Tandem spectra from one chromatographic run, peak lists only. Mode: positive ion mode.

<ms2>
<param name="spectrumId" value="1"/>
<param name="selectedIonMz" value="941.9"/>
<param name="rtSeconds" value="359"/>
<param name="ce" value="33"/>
<mz>659.6 683.6 684.6 660.6 777.8 685.6 661.6 778.8 497.6 521.5</mz>
<rel_int>999 909 338 315 101 81 75 55 50 39</rel_int>
</ms2>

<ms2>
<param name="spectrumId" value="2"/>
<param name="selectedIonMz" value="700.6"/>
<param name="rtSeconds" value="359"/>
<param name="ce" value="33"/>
<mz>683.6 429.3 683.0 357.4 681.6 430.5 358.4 375.0 269.0 537.6</mz>
<rel_int>999 389 212 164 146 48 44 33 26 26</rel_int>
</ms2>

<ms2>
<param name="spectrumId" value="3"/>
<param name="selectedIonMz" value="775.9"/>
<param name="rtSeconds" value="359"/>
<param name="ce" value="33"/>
<mz>519.6 497.5 520.5 498.5</mz>
<rel_int>999 615 236 125</rel_int>
</ms2>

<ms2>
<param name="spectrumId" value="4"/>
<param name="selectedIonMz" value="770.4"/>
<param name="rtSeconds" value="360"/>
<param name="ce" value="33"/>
<mz>577.7 591.8 573.7 737.0 495.5 752.8 491.6 627.8 467.6 751.5</mz>
<rel_int>999 807 698 571 533 473 470 390 386 378</rel_int>
</ms2>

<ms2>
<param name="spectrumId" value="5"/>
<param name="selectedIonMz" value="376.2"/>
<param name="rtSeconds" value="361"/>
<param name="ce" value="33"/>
<mz>359.1 341.6</mz>
<rel_int>999 31</rel_int>
</ms2>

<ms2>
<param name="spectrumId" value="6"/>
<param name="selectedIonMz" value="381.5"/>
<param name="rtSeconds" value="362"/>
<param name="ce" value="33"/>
<mz>363.3 349.7 312.2</mz>
<rel_int>999 331 100</rel_int>
</ms2>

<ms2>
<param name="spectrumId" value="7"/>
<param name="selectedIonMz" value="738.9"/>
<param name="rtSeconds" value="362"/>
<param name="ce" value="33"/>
<mz>459.5 482.6 707.4 399.3 721.2 481.6 519.4 461.5 454.7 549.0</mz>
<rel_int>999 984 792 658 631 629 476 388 271 262</rel_int>
</ms2>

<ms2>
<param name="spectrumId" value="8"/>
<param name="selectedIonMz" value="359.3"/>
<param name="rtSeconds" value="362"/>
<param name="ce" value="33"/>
<mz>341.5</mz>
<rel_int>999</rel_int>
</ms2>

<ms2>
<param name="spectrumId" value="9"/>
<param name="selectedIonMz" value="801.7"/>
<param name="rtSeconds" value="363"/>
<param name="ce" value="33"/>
<mz>521.5 522.6</mz>
<rel_int>999 220</rel_int>
</ms2>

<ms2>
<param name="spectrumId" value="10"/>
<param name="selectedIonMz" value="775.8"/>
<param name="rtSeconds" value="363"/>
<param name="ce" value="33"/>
<mz>519.5 497.5 520.5 498.5</mz>
<rel_int>999 428 223 92</rel_int>
</ms2>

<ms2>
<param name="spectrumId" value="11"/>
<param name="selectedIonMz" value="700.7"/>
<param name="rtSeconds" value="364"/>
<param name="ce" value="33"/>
<mz>429.3 683.6 357.3 681.4 375.1 682.3 430.3 269.3 358.3 492.8</mz>
<rel_int>999 727 457 293 143 107 89 71 46 45</rel_int>
</ms2>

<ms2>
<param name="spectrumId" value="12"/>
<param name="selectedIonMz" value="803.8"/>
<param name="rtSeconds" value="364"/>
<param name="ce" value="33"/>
<mz>522.6 521.6 523.5 520.8 524.5 519.6</mz>
<rel_int>999 741 234 101 54 53</rel_int>
</ms2>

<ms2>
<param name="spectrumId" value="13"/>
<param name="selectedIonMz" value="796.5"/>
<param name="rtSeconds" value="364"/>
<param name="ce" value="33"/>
<mz>617.8 519.5 599.6 523.6 735.6 737.7 549.7 524.5 736.8 551.9</mz>
<rel_int>999 473 238 225 173 142 88 76 72 72</rel_int>
</ms2>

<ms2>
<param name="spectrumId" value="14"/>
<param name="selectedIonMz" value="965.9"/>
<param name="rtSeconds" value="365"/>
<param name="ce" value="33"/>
<mz>683.7 685.7 684.9 686.7 803.8 521.5 523.5 804.9 681.6 687.6</mz>
<rel_int>999 938 432 237 142 76 68 59 57 28</rel_int>
</ms2>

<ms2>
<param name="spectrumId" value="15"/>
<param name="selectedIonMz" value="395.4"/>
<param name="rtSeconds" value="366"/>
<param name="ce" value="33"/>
<mz>153.0 264.9 264.2</mz>
<rel_int>999 219 55</rel_int>
</ms2>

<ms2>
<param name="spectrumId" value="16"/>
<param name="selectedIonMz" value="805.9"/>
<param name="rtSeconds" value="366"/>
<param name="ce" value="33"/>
<mz>523.5 521.5 524.5 522.5 520.5 525.5 526.5 519.6 549.6 497.6</mz>
<rel_int>999 526 464 442 292 286 264 98 82 50</rel_int>
</ms2>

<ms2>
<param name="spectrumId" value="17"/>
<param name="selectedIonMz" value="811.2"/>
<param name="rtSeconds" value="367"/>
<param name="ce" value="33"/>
<mz>417.4 416.8</mz>
<rel_int>999 100</rel_int>
</ms2>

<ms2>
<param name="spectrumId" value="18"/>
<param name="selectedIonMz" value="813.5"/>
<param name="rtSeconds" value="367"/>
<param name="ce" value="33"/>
<mz>417.4 418.4 519.5</mz>
<rel_int>999 241 24</rel_int>
</ms2>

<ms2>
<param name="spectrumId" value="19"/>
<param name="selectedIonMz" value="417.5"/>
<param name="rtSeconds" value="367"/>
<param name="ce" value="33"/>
<mz>305.2 306.2 373.3 174.9 359.5 260.7 398.2 239.1 175.7 361.4</mz>
<rel_int>999 152 77 53 38 35 32 32 24 24</rel_int>
</ms2>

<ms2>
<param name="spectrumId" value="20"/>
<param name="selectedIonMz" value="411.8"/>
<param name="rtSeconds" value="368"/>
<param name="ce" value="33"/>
<mz>394.3 397.3 396.2 393.4 395.3 379.4 384.6 398.4 411.4 354.3</mz>
<rel_int>999 825 699 623 605 563 542 410 384 367</rel_int>
</ms2>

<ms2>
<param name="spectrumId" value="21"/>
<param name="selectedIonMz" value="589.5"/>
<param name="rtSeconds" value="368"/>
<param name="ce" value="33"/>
<mz>529.5 530.5 477.4 533.6 534.6 513.4 421.3 478.4 531.5 485.5</mz>
<rel_int>999 448 219 200 65 54 53 51 49 33</rel_int>
</ms2>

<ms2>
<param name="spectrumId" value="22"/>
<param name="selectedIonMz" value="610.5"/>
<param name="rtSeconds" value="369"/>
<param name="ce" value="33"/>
<mz>355.2 313.3 575.6 337.3 356.2 267.1 593.8 285.0 281.2 592.9</mz>
<rel_int>999 570 412 354 217 140 108 84 79 73</rel_int>
</ms2>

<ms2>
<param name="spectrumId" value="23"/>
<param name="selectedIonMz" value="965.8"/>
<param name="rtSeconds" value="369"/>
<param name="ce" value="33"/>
<mz>681.5 687.5 682.6 688.6 803.8 519.5 685.6 683.6 804.9 525.5</mz>
<rel_int>999 427 285 114 89 72 55 49 38 29</rel_int>
</ms2>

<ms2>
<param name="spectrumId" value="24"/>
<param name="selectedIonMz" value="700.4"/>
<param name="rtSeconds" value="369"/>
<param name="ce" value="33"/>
<mz>683.5 429.3 357.3 681.6 430.4 682.8 680.9 358.4 375.3 396.2</mz>
<rel_int>999 805 417 228 205 192 158 56 53 51</rel_int>
</ms2>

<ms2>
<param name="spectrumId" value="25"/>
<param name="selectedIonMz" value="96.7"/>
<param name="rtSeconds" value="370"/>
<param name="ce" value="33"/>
<mz>95.8 96.9</mz>
<rel_int>999 321</rel_int>
</ms2>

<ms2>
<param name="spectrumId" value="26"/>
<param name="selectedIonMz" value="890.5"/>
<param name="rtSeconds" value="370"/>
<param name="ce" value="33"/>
<mz>853.9 854.9 283.2 597.7 855.8 610.6 870.8 591.5 871.8 609.6</mz>
<rel_int>999 395 75 60 59 49 39 38 36 28</rel_int>
</ms2>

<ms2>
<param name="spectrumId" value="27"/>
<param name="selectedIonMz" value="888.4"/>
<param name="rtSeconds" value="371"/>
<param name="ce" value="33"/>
<mz>608.5 607.6 548.4 283.1 609.6 547.4 858.8 869.7 549.4 591.5</mz>
<rel_int>999 554 480 439 334 296 233 171 127 119</rel_int>
</ms2>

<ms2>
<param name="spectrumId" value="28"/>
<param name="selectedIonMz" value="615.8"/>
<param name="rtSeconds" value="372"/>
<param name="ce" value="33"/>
<mz>359.4 337.5 313.1 303.2 360.2 314.7 597.5 338.4 335.4 579.5</mz>
<rel_int>999 254 200 190 138 135 101 67 65 62</rel_int>
</ms2>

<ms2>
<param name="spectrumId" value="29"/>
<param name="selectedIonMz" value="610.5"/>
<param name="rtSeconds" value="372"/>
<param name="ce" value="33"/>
<mz>313.4 575.7 337.3 593.7 263.2 592.8 355.2 331.2 245.3</mz>
<rel_int>999 784 610 160 61 56 34 33 25</rel_int>
</ms2>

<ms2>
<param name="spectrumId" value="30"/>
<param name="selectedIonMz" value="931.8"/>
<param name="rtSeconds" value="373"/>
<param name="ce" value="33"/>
<mz>653.6 681.5 654.5 682.5 769.7 491.5 770.7 519.6 405.3</mz>
<rel_int>999 457 269 127 75 70 30 24 23</rel_int>
</ms2>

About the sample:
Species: Nicotiana tabacum
Run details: material: leaf; method: LC-MS positive ion mode, Thermo LTQ; strain: White Burley
Data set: M-CMV infected Nicotiana tabacum
